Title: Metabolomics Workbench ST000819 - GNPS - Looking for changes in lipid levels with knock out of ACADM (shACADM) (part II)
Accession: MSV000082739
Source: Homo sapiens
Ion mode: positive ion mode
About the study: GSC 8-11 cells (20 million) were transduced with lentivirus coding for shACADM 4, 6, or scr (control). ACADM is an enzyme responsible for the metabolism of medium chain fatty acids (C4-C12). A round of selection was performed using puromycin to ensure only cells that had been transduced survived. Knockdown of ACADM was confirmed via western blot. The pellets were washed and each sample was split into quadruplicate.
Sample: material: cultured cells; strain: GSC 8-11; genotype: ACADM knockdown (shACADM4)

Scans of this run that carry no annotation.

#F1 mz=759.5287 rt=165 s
(184.0695,5%)
(295.1945,8%)
(295.2172,5%)
(369.2284,5%)
(387.2454,7%)
(429.2545,62%)
(429.3002,13%)
(699.4992,29%)
(742.5176,6%)
(759.5318,100%)

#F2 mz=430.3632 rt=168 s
(59.0636,34%)
(88.1139,4%)
(185.1516,6%)
(295.1969,2%)
(296.1979,3%)
(311.2908,3%)
(413.2374,2%)
(413.2996,2%)
(413.3282,3%)
(430.3638,100%)

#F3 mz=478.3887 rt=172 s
(88.1128,73%)
(337.2273,3%)
(371.0964,5%)
(461.3778,6%)
(478.3828,100%)

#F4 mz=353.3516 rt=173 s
(127.0850,9%)
(210.1224,8%)
(223.0890,8%)
(236.2020,8%)
(280.0972,16%)
(308.3073,9%)
(335.1855,7%)
(336.2068,7%)
(336.2898,60%)
(353.3502,100%)

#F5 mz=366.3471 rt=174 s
(59.0631,100%)
(88.1140,25%)
(139.0159,5%)
(201.0454,12%)
(223.1048,11%)
(279.0943,62%)
(282.1722,9%)
(324.1906,5%)
(349.2758,6%)
(366.3447,68%)

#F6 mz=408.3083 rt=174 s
(81.0204,12%)
(178.1187,8%)
(206.1506,9%)
(220.1649,9%)
(221.1745,65%)
(250.1773,100%)
(266.1720,40%)
(362.3021,26%)
(406.2921,25%)
(408.3069,72%)

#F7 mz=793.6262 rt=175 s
(221.1743,31%)
(250.1774,31%)
(266.1718,15%)
(362.3020,13%)
(406.2917,12%)
(408.3071,100%)
(793.6249,40%)

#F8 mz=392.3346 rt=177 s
(149.0219,26%)
(150.0241,13%)
(204.1911,26%)
(205.1985,12%)
(206.2065,9%)
(232.1881,8%)
(234.2011,100%)
(250.1976,32%)
(346.3260,12%)
(392.3300,23%)

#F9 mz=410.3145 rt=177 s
(221.1740,21%)
(222.1765,22%)
(223.1816,23%)
(250.1757,25%)
(251.1791,34%)
(252.1840,26%)
(267.1749,11%)
(364.3083,15%)
(408.2969,18%)
(410.3134,100%)

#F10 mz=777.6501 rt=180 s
(204.1929,10%)
(205.2005,9%)
(206.2091,6%)
(233.1954,9%)
(234.2024,45%)
(250.1987,25%)
(346.3279,7%)
(390.3191,6%)
(392.3341,53%)
(777.6494,100%)

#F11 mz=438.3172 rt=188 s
(169.0260,48%)
(239.1485,25%)
(250.1778,41%)
(251.1862,40%)
(266.1704,18%)
(280.1879,16%)
(362.3021,16%)
(421.2692,69%)
(421.3451,10%)
(438.3154,100%)

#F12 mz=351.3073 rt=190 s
(67.0574,1%)
(81.0708,2%)
(95.0864,3%)
(109.1032,2%)
(123.1154,2%)
(135.1167,1%)
(299.2742,2%)
(317.2838,16%)
(334.3096,33%)
(351.3080,100%)
